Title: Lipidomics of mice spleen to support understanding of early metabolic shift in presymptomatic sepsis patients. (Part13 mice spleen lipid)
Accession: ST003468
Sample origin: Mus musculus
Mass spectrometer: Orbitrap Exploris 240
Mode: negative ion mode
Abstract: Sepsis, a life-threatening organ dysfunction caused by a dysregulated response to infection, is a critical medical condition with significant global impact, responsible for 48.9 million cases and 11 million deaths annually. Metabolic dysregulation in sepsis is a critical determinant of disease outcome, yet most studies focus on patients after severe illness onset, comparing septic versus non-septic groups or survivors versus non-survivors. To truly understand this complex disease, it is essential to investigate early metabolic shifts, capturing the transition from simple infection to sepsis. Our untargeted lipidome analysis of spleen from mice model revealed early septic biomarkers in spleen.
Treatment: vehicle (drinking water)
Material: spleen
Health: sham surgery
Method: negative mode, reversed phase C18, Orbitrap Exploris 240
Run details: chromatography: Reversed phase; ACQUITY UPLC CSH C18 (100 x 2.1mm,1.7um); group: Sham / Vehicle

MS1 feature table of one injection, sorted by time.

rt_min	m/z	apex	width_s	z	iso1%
4.45	837.490	3.0e5	5	1	52
4.45	834.034	2.9e5	5	1	61
4.45	1116.211	2.4e5	3	1	70
4.45	899.460	1.9e5	5	-	-
4.45	297.047	1.7e5	7	-	-
4.45	731.022	1.7e5	5	-	-
4.46	1187.250	1.0e6	3	1	97
4.46	1099.199	8.9e5	4	1	66
4.46	639.127	8.7e5	5	1	63
4.46	824.003	8.1e5	5	1	67
4.46	683.135	4.3e5	4	1	65
4.46	761.997	3.3e5	6	1	48
4.46	1025.161	3.2e5	3	1	94
4.46	798.102	3.1e5	3	-	-
4.46	778.050	2.5e5	5	-	-
4.46	729.024	2.4e5	5	-	-
4.46	1332.173	2.3e5	5	1	86
4.46	1115.210	1.9e5	3	-	-
4.47	753.964	1.2e6	6	1	63
4.47	788.075	9.5e5	5	1	64
4.47	813.974	6.5e5	5	1	59
4.47	953.121	5.6e5	5	1	79
4.47	780.045	5.1e5	6	1	48
4.47	817.969	3.6e5	5	1	47
4.47	769.148	3.5e5	5	1	64
4.47	772.025	2.9e5	5	1	58
4.47	806.076	2.6e5	3	1	63
4.47	805.075	2.6e5	3	-	-
4.47	800.101	2.4e5	3	-	-
4.47	779.048	2.3e5	5	-	-
4.47	720.992	2.3e5	5	1	48
4.47	746.026	2.0e5	5	1	44
4.47	718.994	1.9e5	6	1	73
4.47	801.049	1.6e5	5	-	-
4.48	695.129	6.7e5	5	1	57
4.48	905.519	6.0e5	4	1	42
4.48	786.998	2.3e5	6	-	-
4.48	788.001	1.9e5	5	-	-
4.48	788.998	1.6e5	7	1	66
4.49	704.026	3.1e5	5	1	56
4.49	714.055	3.1e5	5	1	55
4.50	799.142	4.3e5	6	-	-
4.50	618.477	1.6e5	5	1	41
4.52	346.177	3.1e5	5	1	18
4.58	843.517	2.2e5	5	1	48
4.59	789.144	3.0e5	4	1	67
4.60	819.518	1.7e5	5	1	54
4.61	744.047	2.7e5	8	1	62
4.61	725.121	2.7e5	8	1	56
4.62	830.497	1.6e5	6	1	46
4.63	848.058	5.9e5	6	1	70
4.64	858.087	5.9e5	6	1	70
4.64	829.134	4.2e5	7	1	69
4.64	519.103	2.6e5	9	-	-
4.64	261.892	2.0e5	14	-	-
4.65	205.840	3.9e5	16	-	-
4.67	219.845	6.6e5	15	-	-
4.67	669.120	3.9e5	7	1	58
4.67	579.070	3.5e5	7	1	56
4.67	257.819	2.0e5	16	-	-
4.68	869.533	4.7e5	5	1	56
4.68	221.842	4.6e5	15	-	-
4.68	255.822	1.8e5	15	-	-
4.69	215.868	3.5e5	15	-	-
4.69	217.865	2.6e5	13	-	-
4.70	881.517	2.4e5	5	1	49
4.71	695.129	1.8e5	3	-	-
4.72	942.067	5.4e5	12	1	84
4.72	891.088	1.9e5	3	-	-
4.72	924.027	1.9e5	2	-	-
4.74	822.185	1.5e6	7	1	48
4.74	795.517	3.9e5	6	-	-
4.74	941.148	2.7e5	3	-	-
4.75	847.087	4.2e5	7	1	59
4.75	970.101	3.8e5	3	-	-
4.75	783.188	3.6e5	5	-	-
4.75	743.139	3.6e5	10	-	-
4.75	372.901	3.3e5	18	-	-
4.75	732.066	3.0e5	4	-	-
4.75	847.160	2.9e5	11	-	-
4.76	871.183	6.3e5	8	1	67
4.76	857.116	5.3e5	5	-	-
4.76	507.121	5.1e5	4	-	-
4.76	923.142	4.4e5	8	1	60
4.76	915.191	3.9e5	7	-	-
4.76	570.846	3.1e5	8	-	-
4.76	200.802	3.1e5	3	-	-
4.76	847.204	2.8e5	6	-	-
4.76	201.052	2.5e5	4	-	-
4.78	920.030	8.8e5	12	-	-
4.78	203.074	8.2e5	5	-	-
4.78	804.295	7.8e5	4	-	-
4.78	804.099	7.7e5	6	-	-
4.78	581.140	6.6e5	3	-	-
4.78	837.174	6.3e5	5	1	70
4.78	909.072	5.2e5	5	-	-
4.78	923.029	3.4e5	16	-	-
4.78	243.054	3.3e5	5	-	-
4.78	881.061	2.9e5	11	-	-
4.79	828.196	8.2e5	6	-	-
